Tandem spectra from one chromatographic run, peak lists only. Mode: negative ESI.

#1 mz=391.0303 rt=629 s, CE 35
{"mz": [174.9713, 277.0489, 345.1741, 347.0048, 130.8508, 373.0230, 261.0766, 307.0268, 275.0693, 329.1892], "y": [100, 40, 23, 12, 11, 11, 10, 5, 5, 4]}

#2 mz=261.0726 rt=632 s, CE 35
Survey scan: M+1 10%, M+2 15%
{"mz": [215.0226, 232.9295, 197.0302, 174.9251, 216.9419, 140.9178, 177.0270, 192.9366, 146.9651, 242.9568], "y": [100, 21, 6, 6, 4, 3, 2, 1, 1, 1]}

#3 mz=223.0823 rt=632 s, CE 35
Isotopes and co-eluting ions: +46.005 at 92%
{"mz": [163.0182, 179.0459, 205.1486, 155.1459, 181.2150], "y": [100, 3, 1, 1, 1]}

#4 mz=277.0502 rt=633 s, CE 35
{"mz": [231.0818, 192.9166, 248.9829, 229.0693, 156.8145, 147.0176, 232.9591, 258.9949, 174.9572, 227.0620], "y": [100, 29, 27, 23, 16, 15, 13, 11, 10, 8]}

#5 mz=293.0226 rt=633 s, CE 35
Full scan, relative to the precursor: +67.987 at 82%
{"mz": [247.1167, 249.0587, 221.0658, 209.0627, 130.8764, 175.0039, 236.2046, 223.1125, 157.0614, 233.0209], "y": [100, 92, 7, 7, 5, 4, 3, 3, 3, 3]}

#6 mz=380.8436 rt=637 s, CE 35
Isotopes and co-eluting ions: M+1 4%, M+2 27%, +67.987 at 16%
{"mz": [296.8120, 296.1104, 212.9117], "y": [100, 11, 6]}

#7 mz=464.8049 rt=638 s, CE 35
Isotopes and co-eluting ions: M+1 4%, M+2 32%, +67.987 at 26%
{"mz": [296.7092, 213.1045, 377.1167, 326.9301, 419.2613, 404.3873, 354.2325], "y": [100, 13, 8, 6, 5, 5, 4]}

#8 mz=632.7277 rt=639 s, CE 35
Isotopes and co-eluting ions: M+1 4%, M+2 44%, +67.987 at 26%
{"mz": [548.4232, 464.4176, 380.6757, 296.7355, 547.6102, 380.0115, 462.9090], "y": [100, 78, 42, 13, 11, 7, 1]}

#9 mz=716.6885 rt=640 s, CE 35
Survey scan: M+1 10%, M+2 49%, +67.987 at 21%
{"mz": [548.3870, 632.3701, 464.4675, 631.7637, 296.7145, 463.8477, 379.9178, 630.8047], "y": [100, 45, 38, 12, 7, 6, 3, 1]}

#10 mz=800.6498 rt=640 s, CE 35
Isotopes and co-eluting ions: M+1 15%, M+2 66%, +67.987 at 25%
{"mz": [548.2783, 632.2249, 716.1832, 464.4119, 380.6624, 296.8779], "y": [100, 94, 54, 38, 16, 6]}

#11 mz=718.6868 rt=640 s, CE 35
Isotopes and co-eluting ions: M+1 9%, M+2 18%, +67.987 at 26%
{"mz": [634.2219, 550.1593, 548.4175, 464.5660, 550.7687, 382.7016, 632.2863, 466.0074, 633.3514, 549.4947], "y": [100, 68, 37, 32, 25, 22, 18, 18, 16, 14]}

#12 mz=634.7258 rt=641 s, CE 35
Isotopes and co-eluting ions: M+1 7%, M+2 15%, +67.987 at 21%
{"mz": [550.5482, 466.4034, 549.8565, 380.7252, 464.4474, 548.3866, 296.7839, 379.9789, 467.1888, 383.2979], "y": [100, 59, 32, 22, 20, 17, 8, 4, 3, 2]}

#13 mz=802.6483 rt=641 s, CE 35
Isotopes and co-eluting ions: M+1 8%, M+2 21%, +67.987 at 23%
{"mz": [718.1557, 634.4123, 550.1620, 548.3041, 466.3019, 550.8032, 464.4720, 633.6536, 632.5018, 380.7231], "y": [100, 94, 70, 60, 34, 25, 25, 22, 21, 16]}

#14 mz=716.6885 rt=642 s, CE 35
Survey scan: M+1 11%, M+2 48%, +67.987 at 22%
{"mz": [548.5058, 632.3910, 464.5360, 380.4620, 547.8132, 631.6715, 296.6757, 463.7571, 648.5025], "y": [100, 73, 52, 46, 15, 10, 8, 5, 1]}

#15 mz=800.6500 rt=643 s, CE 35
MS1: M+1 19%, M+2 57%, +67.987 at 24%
{"mz": [548.4977, 632.3380, 716.3375, 464.3935, 631.5701, 715.6563, 547.7761, 632.9459], "y": [100, 95, 51, 40, 17, 16, 14, 1]}

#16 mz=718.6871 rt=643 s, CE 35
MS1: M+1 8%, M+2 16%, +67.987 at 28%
{"mz": [634.3087, 550.2712, 548.5371, 466.3122, 633.4781, 464.7971, 464.1924, 547.8268, 382.2713, 632.1544], "y": [100, 50, 28, 25, 12, 10, 8, 7, 6, 3]}

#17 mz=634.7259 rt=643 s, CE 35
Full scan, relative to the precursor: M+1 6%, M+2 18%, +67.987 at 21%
{"mz": [550.3832, 466.2064, 382.7765, 380.3881, 548.8659, 548.2014, 466.8466, 528.0414, 296.8583, 464.5406], "y": [100, 40, 27, 19, 16, 16, 11, 5, 4, 3]}

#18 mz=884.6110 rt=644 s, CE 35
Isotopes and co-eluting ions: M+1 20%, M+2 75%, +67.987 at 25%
{"mz": [716.2957, 632.3864, 548.3477, 800.2117, 715.6580, 464.6821, 631.7803, 799.4915, 464.0682, 547.5508], "y": [100, 99, 93, 56, 30, 23, 20, 18, 17, 9]}

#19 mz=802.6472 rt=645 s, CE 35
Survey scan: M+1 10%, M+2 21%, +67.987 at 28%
{"mz": [550.2792, 634.3841, 718.2158, 548.6074, 466.3544, 633.6176, 464.4323, 632.3874, 717.2842, 382.4332], "y": [100, 80, 77, 35, 34, 23, 21, 19, 13, 12]}

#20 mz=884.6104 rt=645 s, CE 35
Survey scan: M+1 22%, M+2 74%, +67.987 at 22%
{"mz": [716.1802, 632.3878, 548.4702, 800.1016, 464.4301, 631.7627, 547.8243, 799.4168, 296.9304, 715.2541], "y": [100, 70, 69, 48, 28, 19, 9, 5, 4, 3]}

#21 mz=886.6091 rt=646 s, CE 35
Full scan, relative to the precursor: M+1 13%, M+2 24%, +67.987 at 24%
{"mz": [718.2993, 550.3632, 633.9470, 802.1824, 634.5980, 632.2180, 548.5777, 716.1227, 466.5314, 464.4455], "y": [100, 65, 48, 45, 41, 40, 31, 31, 19, 16]}

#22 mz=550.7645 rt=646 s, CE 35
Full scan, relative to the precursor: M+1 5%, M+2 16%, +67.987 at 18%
{"mz": [466.4889, 382.6966, 464.3260, 381.9482, 296.7186, 298.8970, 296.0732, 298.2906], "y": [100, 56, 28, 21, 14, 11, 3, 2]}

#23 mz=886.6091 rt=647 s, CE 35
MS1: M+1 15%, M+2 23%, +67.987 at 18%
{"mz": [550.5077, 634.3400, 717.7791, 802.1801, 718.4624, 716.2338, 632.3051, 548.3996, 464.6719, 633.4789], "y": [100, 90, 82, 79, 79, 55, 53, 41, 30, 22]}

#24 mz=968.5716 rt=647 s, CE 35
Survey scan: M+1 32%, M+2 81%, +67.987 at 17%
{"mz": [843.1900, 632.2254], "y": [100, 80]}

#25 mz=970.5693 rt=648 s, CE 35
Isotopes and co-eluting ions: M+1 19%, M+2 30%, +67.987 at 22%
{"mz": [718.9144, 716.2167], "y": [100, 90]}

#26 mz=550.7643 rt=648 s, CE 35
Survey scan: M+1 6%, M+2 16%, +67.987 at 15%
{"mz": [466.4530, 382.7385, 464.2670, 296.7200, 465.4585, 381.8625, 215.0486], "y": [100, 63, 24, 17, 14, 13, 1]}

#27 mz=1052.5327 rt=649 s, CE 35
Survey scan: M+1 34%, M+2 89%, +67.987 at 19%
{"mz": [800.1223], "y": [100]}

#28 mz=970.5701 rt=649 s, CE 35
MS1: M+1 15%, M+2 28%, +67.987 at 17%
{"mz": [885.8301], "y": [100]}

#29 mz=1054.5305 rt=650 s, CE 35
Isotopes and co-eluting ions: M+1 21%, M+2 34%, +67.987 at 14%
{"mz": [883.8640, 892.9758], "y": [100, 86]}

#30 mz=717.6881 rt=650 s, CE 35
{"mz": [380.8210, 549.6269, 633.5632, 381.4718], "y": [100, 84, 60, 23]}

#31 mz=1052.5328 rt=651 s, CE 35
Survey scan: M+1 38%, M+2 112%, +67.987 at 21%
{"mz": [632.2332], "y": [100]}

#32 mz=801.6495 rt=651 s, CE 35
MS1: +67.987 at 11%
{"mz": [633.4492, 717.3138, 548.7964, 632.5056, 549.5678, 380.4489, 465.1783, 547.8696, 465.8451, 297.3181], "y": [100, 89, 59, 54, 43, 21, 16, 13, 7, 5]}

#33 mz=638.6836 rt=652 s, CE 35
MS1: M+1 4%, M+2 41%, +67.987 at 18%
{"mz": [554.5170, 386.7923], "y": [100, 4]}

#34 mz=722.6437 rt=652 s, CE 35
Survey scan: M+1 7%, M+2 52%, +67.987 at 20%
{"mz": [638.5090, 554.5949, 637.8879, 586.8148, 636.7742, 552.9541], "y": [100, 37, 9, 3, 3, 1]}

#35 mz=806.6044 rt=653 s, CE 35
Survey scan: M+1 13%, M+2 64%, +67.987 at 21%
{"mz": [722.1979, 638.2621, 554.6074, 470.7513, 553.9990, 720.7107], "y": [100, 89, 18, 5, 2, 1]}

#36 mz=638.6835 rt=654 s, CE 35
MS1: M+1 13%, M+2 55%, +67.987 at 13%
{"mz": [554.4759, 553.6888, 386.7710, 552.6939], "y": [100, 6, 2, 2]}

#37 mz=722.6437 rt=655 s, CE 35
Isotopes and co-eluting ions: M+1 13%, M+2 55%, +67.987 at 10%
{"mz": [638.3798, 554.6577, 586.7114, 636.9463, 584.6443, 636.2863, 470.5360, 608.3990, 552.7079, 548.9891], "y": [100, 23, 11, 5, 5, 4, 3, 2, 2, 1]}

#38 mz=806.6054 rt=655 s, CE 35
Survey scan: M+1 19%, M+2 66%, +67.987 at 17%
{"mz": [722.3561, 638.4508, 554.4301, 721.6862, 637.8359, 720.4757, 470.7159], "y": [100, 76, 18, 16, 9, 6, 4]}

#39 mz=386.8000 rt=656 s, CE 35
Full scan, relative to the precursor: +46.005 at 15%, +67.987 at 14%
{"mz": [302.8692], "y": [100]}

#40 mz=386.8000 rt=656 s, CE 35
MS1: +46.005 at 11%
{"mz": [302.8976], "y": [100]}

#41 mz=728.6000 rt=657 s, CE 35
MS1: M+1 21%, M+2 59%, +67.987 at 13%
{"mz": [644.4499, 560.5635, 642.6556, 641.6883, 640.7779, 555.0283, 656.6814], "y": [100, 20, 9, 5, 2, 2, 1]}

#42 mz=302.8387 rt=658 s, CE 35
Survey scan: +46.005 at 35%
{"mz": [218.8403], "y": [100]}

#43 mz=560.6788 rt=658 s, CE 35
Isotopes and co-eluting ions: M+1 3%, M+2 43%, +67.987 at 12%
{"mz": [476.6752, 392.7780], "y": [100, 3]}

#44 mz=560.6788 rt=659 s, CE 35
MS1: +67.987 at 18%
{"mz": [476.6753, 392.8118], "y": [100, 2]}

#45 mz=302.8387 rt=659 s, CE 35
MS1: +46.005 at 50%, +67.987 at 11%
{"mz": [218.8670, 128.9485], "y": [100, 2]}

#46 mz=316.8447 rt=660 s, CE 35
{"mz": [270.7872, 232.8716], "y": [100, 17]}

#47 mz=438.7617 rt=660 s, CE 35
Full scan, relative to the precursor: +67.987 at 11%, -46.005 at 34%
{"mz": [311.1404, 354.8438, 308.8393, 366.8835, 246.0775], "y": [100, 51, 45, 38, 20]}

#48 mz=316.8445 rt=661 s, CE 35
{"mz": [270.9017, 232.8483], "y": [100, 16]}

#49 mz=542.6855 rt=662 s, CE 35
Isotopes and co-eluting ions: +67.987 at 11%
{"mz": [406.8810, 232.9308], "y": [100, 13]}

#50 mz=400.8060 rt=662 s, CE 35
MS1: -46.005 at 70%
{"mz": [310.7408, 316.7933, 357.2515], "y": [100, 37, 34]}

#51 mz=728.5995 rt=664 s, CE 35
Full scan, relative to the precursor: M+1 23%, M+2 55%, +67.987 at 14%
{"mz": [644.5777, 555.0129, 560.6586, 618.9266, 642.7152, 444.9878, 700.7899, 710.5543, 553.9181, 559.9797], "y": [100, 45, 13, 9, 6, 4, 3, 2, 2, 2]}

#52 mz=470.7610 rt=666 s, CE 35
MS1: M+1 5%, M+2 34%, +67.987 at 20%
{"mz": [386.6595, 302.8230], "y": [100, 5]}

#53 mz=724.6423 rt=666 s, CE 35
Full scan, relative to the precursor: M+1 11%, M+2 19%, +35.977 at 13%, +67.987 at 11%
{"mz": [640.5158, 556.3962, 554.3461, 639.0292, 589.0417, 656.6633, 638.2618], "y": [100, 9, 4, 3, 2, 2, 1]}

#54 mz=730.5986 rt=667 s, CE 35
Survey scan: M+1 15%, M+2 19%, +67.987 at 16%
{"mz": [646.5017, 557.0436, 554.9705, 562.5989, 620.9377, 556.0567, 644.5063, 560.6019, 619.8911, 686.9244], "y": [100, 54, 32, 22, 21, 20, 9, 7, 6, 3]}

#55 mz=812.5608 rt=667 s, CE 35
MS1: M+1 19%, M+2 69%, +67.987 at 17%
{"mz": [728.3014, 644.4828, 560.5057, 726.4806, 642.4052], "y": [100, 43, 5, 2, 2]}

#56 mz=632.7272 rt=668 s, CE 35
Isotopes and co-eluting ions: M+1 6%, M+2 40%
{"mz": [548.4957, 464.4395, 380.4548, 549.1483, 467.0224, 560.4389, 546.3843, 494.8661, 458.8618, 554.7641], "y": [100, 29, 13, 9, 5, 4, 3, 2, 2, 2]}

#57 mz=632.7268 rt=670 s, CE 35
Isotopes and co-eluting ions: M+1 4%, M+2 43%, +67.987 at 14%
{"mz": [548.3839, 380.6678, 547.6359, 464.3947, 496.8683, 614.9356, 466.4053, 213.0851, 568.4152, 470.5444], "y": [100, 39, 31, 22, 6, 5, 4, 4, 4, 4]}

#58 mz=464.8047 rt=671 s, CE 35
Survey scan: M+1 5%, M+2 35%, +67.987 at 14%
{"mz": [380.7318, 380.0121, 212.9157], "y": [100, 11, 1]}

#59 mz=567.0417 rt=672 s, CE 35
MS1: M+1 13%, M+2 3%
{"mz": [325.0787, 324.0980, 211.1050, 387.0668, 405.0772, 241.0687], "y": [100, 8, 3, 2, 2, 1]}

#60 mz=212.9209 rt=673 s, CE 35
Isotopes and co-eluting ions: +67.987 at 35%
{"mz": [128.8389], "y": [100]}

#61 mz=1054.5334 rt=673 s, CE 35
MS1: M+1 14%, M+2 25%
{"mz": [969.8958, 970.6300, 802.2057, 924.5582, 902.8591, 886.1665, 934.3480, 955.9777, 940.0602], "y": [100, 73, 66, 45, 29, 23, 15, 11, 11]}

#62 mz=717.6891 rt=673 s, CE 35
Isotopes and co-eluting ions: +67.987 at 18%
{"mz": [632.6087, 375.2177, 548.9603, 633.5368, 381.2566, 650.9813, 585.9125, 602.8776, 559.2568, 623.5071], "y": [100, 32, 21, 21, 19, 15, 13, 12, 9, 7]}

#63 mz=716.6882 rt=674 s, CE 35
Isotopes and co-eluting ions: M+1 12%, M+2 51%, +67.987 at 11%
{"mz": [632.5458, 548.3937, 550.5688, 464.5399, 380.0518, 380.8137, 670.6585, 375.3028, 537.1844, 573.2081], "y": [100, 66, 23, 17, 14, 10, 7, 6, 4, 4]}

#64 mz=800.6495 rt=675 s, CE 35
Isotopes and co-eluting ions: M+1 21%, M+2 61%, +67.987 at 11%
{"mz": [715.9085, 632.1385, 716.6972, 548.3692, 464.5554, 614.6407, 691.0884, 463.8235, 573.0043, 634.6168], "y": [100, 93, 73, 45, 26, 16, 15, 14, 11, 10]}

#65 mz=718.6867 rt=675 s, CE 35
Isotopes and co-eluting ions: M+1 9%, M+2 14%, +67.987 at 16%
{"mz": [634.4261, 550.7239, 550.0107, 466.6767, 552.8168, 584.8997, 635.2936, 615.3207, 548.3294, 700.8412], "y": [100, 31, 19, 10, 10, 10, 4, 4, 4, 4]}

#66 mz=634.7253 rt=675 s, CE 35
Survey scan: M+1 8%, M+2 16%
{"mz": [550.6951, 550.0416, 466.4562, 548.5223, 588.7776, 617.1986, 380.6783, 467.1215, 481.0575, 470.8250], "y": [100, 12, 10, 5, 4, 4, 2, 2, 2, 2]}

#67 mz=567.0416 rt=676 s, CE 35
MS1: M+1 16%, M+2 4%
{"mz": [325.0810, 324.0950, 210.9229, 405.1230, 387.1037, 241.0220, 321.1080], "y": [100, 5, 2, 2, 1, 1, 1]}

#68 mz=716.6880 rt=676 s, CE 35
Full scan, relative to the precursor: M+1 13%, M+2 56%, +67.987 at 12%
{"mz": [632.5705, 548.4859, 464.5671, 631.8316, 380.4073, 550.5958, 656.4413, 381.0380, 580.7499, 670.5594], "y": [100, 86, 49, 20, 20, 4, 4, 3, 3, 2]}

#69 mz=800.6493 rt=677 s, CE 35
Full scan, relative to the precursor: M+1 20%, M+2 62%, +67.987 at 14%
{"mz": [716.5855, 632.5334, 548.4747, 715.8896, 464.5696, 754.7432, 631.7418, 773.1179, 554.6564, 634.4627], "y": [100, 99, 97, 26, 23, 19, 16, 14, 13, 13]}

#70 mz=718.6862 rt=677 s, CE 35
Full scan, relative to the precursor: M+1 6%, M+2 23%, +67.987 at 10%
{"mz": [634.4882, 550.1474, 633.5598, 550.8489, 552.5191, 382.7190, 466.4807, 632.7761, 296.7455, 380.8058], "y": [100, 45, 8, 8, 8, 7, 7, 6, 6, 5]}

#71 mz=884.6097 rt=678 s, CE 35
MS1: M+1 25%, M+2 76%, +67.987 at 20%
{"mz": [716.3985, 800.6156, 799.8212, 632.5286, 548.5010, 715.6422, 838.4615, 631.8614, 464.2460, 754.5513], "y": [100, 54, 52, 45, 38, 25, 23, 18, 16, 7]}

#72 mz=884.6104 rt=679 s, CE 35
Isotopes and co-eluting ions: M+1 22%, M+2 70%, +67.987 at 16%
{"mz": [716.0874, 800.5446, 632.3635, 799.8023, 464.4951, 548.4556, 547.8469, 838.4493, 754.3412, 710.9182], "y": [100, 90, 90, 48, 38, 34, 26, 22, 13, 12]}

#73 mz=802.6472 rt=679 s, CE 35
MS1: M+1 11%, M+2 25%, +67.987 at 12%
{"mz": [718.3790, 634.3257, 716.8095, 784.7606, 382.4120, 466.9310, 551.0038, 548.3131, 756.5203, 632.2625], "y": [100, 17, 16, 12, 9, 7, 7, 7, 5, 5]}

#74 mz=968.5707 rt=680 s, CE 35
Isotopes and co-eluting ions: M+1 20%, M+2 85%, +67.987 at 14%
{"mz": [884.1968, 609.1318, 950.6511, 794.5966, 884.8057, 848.6210, 776.4628, 728.7501], "y": [100, 82, 54, 36, 24, 23, 17, 14]}

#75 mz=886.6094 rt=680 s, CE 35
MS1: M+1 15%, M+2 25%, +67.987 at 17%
{"mz": [802.6108, 718.3547, 801.7974, 550.6033, 717.6943, 840.5041, 800.7701, 756.5676, 634.8441, 633.9201], "y": [100, 95, 42, 32, 31, 29, 26, 24, 16, 15]}

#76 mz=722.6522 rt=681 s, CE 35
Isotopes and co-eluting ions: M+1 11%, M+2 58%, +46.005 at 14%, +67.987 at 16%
{"mz": [638.6037, 676.4584, 554.3997, 636.5963, 675.8268, 592.5417, 657.8423, 540.8246, 655.3201, 686.6205], "y": [100, 44, 13, 12, 9, 6, 3, 2, 2, 1]}

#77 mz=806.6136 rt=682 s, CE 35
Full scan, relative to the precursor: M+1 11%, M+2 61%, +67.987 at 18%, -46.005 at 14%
{"mz": [722.5081, 638.7263, 721.4757, 638.0875, 759.6957, 720.4987, 554.4791, 635.7631, 470.5119, 739.6626], "y": [100, 17, 6, 6, 6, 5, 3, 2, 2, 2]}

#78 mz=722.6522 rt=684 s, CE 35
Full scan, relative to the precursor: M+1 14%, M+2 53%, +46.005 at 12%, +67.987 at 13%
{"mz": [676.4442, 638.6538, 592.3652, 675.8239, 554.5253, 637.9861, 636.5091, 656.7006, 552.4393, 655.6505], "y": [100, 82, 26, 20, 17, 8, 7, 3, 2, 2]}

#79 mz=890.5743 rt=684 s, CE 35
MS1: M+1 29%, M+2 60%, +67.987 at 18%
{"mz": [806.3747, 722.4348, 844.0362, 804.3998, 639.0447, 852.4144, 638.1575, 834.4890, 760.6833, 816.4587], "y": [100, 16, 6, 5, 3, 3, 3, 2, 2, 1]}

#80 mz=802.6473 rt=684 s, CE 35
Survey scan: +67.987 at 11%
{"mz": [718.4944, 717.8504, 756.1310, 548.3773, 634.0542, 634.6779, 640.7366, 716.9092, 550.6194, 784.4109], "y": [100, 21, 17, 14, 12, 11, 8, 7, 7, 7]}

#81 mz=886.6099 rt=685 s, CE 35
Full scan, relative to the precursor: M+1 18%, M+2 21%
{"mz": [802.2675, 718.3913, 840.1447, 800.4610, 756.1367, 631.8976, 858.9376, 634.4139, 632.5451, 465.6997], "y": [100, 71, 56, 20, 14, 11, 11, 10, 7, 7]}

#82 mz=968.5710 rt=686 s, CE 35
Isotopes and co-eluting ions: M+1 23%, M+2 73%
{"mz": [884.5315, 800.4702, 716.4683, 870.2161, 756.6645, 882.4096, 923.7550], "y": [100, 76, 49, 36, 31, 20, 15]}

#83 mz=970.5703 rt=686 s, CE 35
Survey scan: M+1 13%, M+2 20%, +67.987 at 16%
{"mz": [886.6751, 924.6180, 802.7064, 718.4080], "y": [100, 92, 36, 25]}

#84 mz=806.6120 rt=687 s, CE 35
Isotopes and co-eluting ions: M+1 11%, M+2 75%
{"mz": [722.2981, 638.4688, 553.7198, 760.7809, 785.7170, 788.2241, 636.9459, 720.7155, 554.5189, 740.3798], "y": [100, 23, 17, 13, 10, 9, 8, 8, 8, 7]}

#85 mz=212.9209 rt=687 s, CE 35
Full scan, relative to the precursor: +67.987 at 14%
{"mz": [128.8595], "y": [100]}

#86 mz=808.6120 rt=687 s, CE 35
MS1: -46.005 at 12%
{"mz": [724.5919, 723.9636, 638.5425, 772.8277, 637.8157, 676.7928], "y": [100, 73, 29, 7, 5, 5]}

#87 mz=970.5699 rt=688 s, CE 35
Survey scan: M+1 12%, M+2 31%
{"mz": [886.8129, 886.1645, 820.5134, 464.2467], "y": [100, 79, 56, 29]}

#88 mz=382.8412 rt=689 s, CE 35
{"mz": [298.8777, 308.9362, 298.2613, 273.1893, 364.7049, 271.1858, 353.8002, 214.9174, 272.2572, 129.0122], "y": [100, 18, 15, 15, 12, 10, 8, 7, 7, 4]}

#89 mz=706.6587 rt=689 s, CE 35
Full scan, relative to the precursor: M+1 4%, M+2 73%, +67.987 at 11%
{"mz": [622.3660, 538.5477, 454.3234, 621.6875, 537.7971, 464.4703, 454.9855, 620.5582, 660.3658, 639.3886], "y": [100, 80, 38, 17, 7, 7, 7, 6, 2, 2]}

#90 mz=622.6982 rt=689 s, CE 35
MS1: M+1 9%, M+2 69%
{"mz": [538.3655, 453.9132, 286.9526, 576.6524, 464.4078], "y": [100, 5, 3, 2, 1]}

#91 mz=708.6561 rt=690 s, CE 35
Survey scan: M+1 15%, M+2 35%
{"mz": [540.4933, 624.3581, 456.1605, 538.4940, 622.7051, 372.7758, 296.2213, 288.7866, 456.8347, 486.5635], "y": [100, 91, 28, 27, 12, 6, 3, 3, 3, 2]}

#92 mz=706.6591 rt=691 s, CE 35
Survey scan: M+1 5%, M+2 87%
{"mz": [538.3532, 622.4213, 454.1053, 370.7820, 454.8028, 621.7912, 537.2524, 620.7864, 660.4928], "y": [100, 78, 14, 12, 9, 8, 6, 2, 1]}

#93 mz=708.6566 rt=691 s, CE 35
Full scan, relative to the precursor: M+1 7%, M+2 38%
{"mz": [624.2615, 540.2545, 456.3640, 538.4519, 372.7239, 624.8751, 662.6061, 622.4352, 454.5286, 370.7311], "y": [100, 79, 20, 18, 11, 6, 4, 4, 4, 3]}

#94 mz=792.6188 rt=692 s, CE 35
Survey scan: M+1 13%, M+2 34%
{"mz": [624.2309, 708.2467, 540.3405, 622.5442, 456.3649, 538.6068, 706.3614, 660.0649, 748.2911, 380.9092], "y": [100, 98, 51, 17, 9, 9, 8, 4, 3, 2]}

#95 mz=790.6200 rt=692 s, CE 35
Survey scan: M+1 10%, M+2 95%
{"mz": [706.4052, 622.3232, 538.3199, 454.2455, 730.4966, 370.7693, 464.8099, 704.5029, 621.6807], "y": [100, 98, 56, 11, 8, 6, 4, 2, 2]}

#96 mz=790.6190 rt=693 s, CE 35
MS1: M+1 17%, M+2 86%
{"mz": [706.2885, 622.1646, 538.4586, 454.2476, 370.8515, 554.4278, 620.5776, 622.8078, 632.0958, 744.3249], "y": [100, 66, 64, 36, 14, 11, 9, 6, 3, 3]}

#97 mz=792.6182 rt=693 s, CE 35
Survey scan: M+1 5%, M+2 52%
{"mz": [708.2509, 624.4465, 540.2997, 623.7582, 456.5535, 538.3811, 622.5840, 706.5593, 525.8868, 539.4386], "y": [100, 57, 35, 27, 22, 17, 12, 12, 8, 6]}

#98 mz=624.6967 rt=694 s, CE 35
{"mz": [540.4566, 456.4811, 539.7692, 538.3939, 454.3168, 288.8328], "y": [100, 53, 16, 14, 8, 3]}

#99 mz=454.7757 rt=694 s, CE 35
{"mz": [370.7170, 370.0129, 381.1762, 286.7252, 380.3405, 312.9614, 368.8314, 245.3115], "y": [100, 22, 21, 18, 4, 2, 1, 1]}

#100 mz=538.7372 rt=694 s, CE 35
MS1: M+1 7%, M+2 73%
{"mz": [454.4954, 453.8644, 455.1668, 518.0609, 212.9293, 296.7488, 380.6782, 326.1312], "y": [100, 19, 3, 2, 1, 1, 1, 1]}

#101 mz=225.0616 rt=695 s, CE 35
{"mz": [179.0451, 157.2024], "y": [100, 1]}

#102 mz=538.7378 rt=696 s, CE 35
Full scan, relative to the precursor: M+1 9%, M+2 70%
{"mz": [454.5224, 370.4465, 470.5718, 453.4000, 381.2961, 371.0559, 396.2410, 306.8671, 511.2408, 297.0595], "y": [100, 58, 8, 6, 3, 3, 3, 2, 2, 1]}

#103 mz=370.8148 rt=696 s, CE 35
{"mz": [286.7610, 297.1510, 181.1509, 285.3064, 219.0994], "y": [100, 8, 8, 3, 3]}

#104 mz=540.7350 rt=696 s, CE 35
{"mz": [456.8046, 455.9306, 454.3421, 371.8067, 289.0771, 179.0176, 466.4791, 251.1391, 393.8043, 365.1314], "y": [100, 43, 21, 15, 7, 6, 4, 4, 3, 2]}

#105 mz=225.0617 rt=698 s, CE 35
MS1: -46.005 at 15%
{"mz": [179.1101], "y": [100]}

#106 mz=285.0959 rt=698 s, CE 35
{"mz": [200.8534, 154.9861, 266.9909, 105.0280, 255.1652, 133.1375, 225.1376, 157.1017, 270.1556, 265.1032], "y": [100, 87, 80, 61, 54, 40, 35, 32, 23, 21]}

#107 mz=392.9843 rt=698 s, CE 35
{"mz": [245.0455, 318.8746, 248.8769, 333.0860, 193.0023, 146.9249, 133.1053, 320.8918], "y": [100, 83, 33, 8, 7, 5, 5, 5]}

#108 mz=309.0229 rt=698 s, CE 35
{"mz": [225.1577, 147.0984, 291.1754, 280.9220], "y": [100, 81, 71, 59]}

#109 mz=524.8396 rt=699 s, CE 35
{"mz": [381.0620, 440.7542, 353.2021, 506.7917, 418.5072, 279.0698, 450.8951, 356.7109, 271.0797, 277.2136], "y": [100, 83, 57, 31, 25, 13, 12, 11, 8, 7]}

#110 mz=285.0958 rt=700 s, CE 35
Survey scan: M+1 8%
{"mz": [104.9842, 246.9697, 267.1743, 110.9498, 257.1623, 211.0499, 146.9261, 270.0583, 113.1515, 155.0381], "y": [100, 37, 35, 35, 30, 29, 18, 18, 16, 13]}

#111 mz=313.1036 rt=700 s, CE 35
{"mz": [298.1599, 295.0573, 269.1728, 237.1489, 225.2411, 162.9696, 210.9975, 240.8726, 223.2354, 151.0297], "y": [100, 68, 40, 35, 31, 22, 14, 12, 11, 11]}

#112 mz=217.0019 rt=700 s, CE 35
{"mz": [132.9539, 199.1263], "y": [100, 2]}

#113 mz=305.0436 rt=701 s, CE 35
{"mz": [133.0106, 114.9635, 221.0563, 229.0732], "y": [100, 6, 4, 2]}

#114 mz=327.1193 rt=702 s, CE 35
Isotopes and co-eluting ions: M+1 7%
{"mz": [309.1251, 266.9724, 147.0902, 192.9904, 253.2350, 195.1440, 221.0862, 250.8624, 283.0981, 190.8680], "y": [100, 96, 65, 62, 57, 43, 41, 39, 22, 22]}

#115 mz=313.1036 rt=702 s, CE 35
{"mz": [237.0126, 241.1118, 298.0943, 239.0739, 132.9600, 268.2430, 269.2289, 228.8259, 163.0227], "y": [100, 43, 14, 13, 8, 8, 7, 7, 2]}

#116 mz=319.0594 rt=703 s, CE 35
{"mz": [133.0407, 244.9643, 147.0368, 114.8659, 128.9615, 246.9586, 301.0994, 108.9544, 147.9949], "y": [100, 85, 75, 11, 9, 8, 3, 2, 2]}

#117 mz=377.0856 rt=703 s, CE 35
{"mz": [341.2386], "y": [100]}

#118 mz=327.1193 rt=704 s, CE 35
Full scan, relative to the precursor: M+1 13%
{"mz": [267.1210, 309.1906, 147.0412, 299.2253, 252.9021, 132.9996, 195.2227, 265.0949, 160.0791, 284.9202], "y": [100, 98, 63, 58, 57, 44, 44, 42, 33, 23]}

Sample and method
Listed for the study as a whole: Petroselinum crispum, blank sample
Mass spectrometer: LTQ-FT (Thermo Fisher Scientific)
Sample: treatment: greenhouse grown, 15N labeled; cultivar: Paramount; organism: Petroselinum crispum; tissue: shoot
Data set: LC-MS analysis of parsley
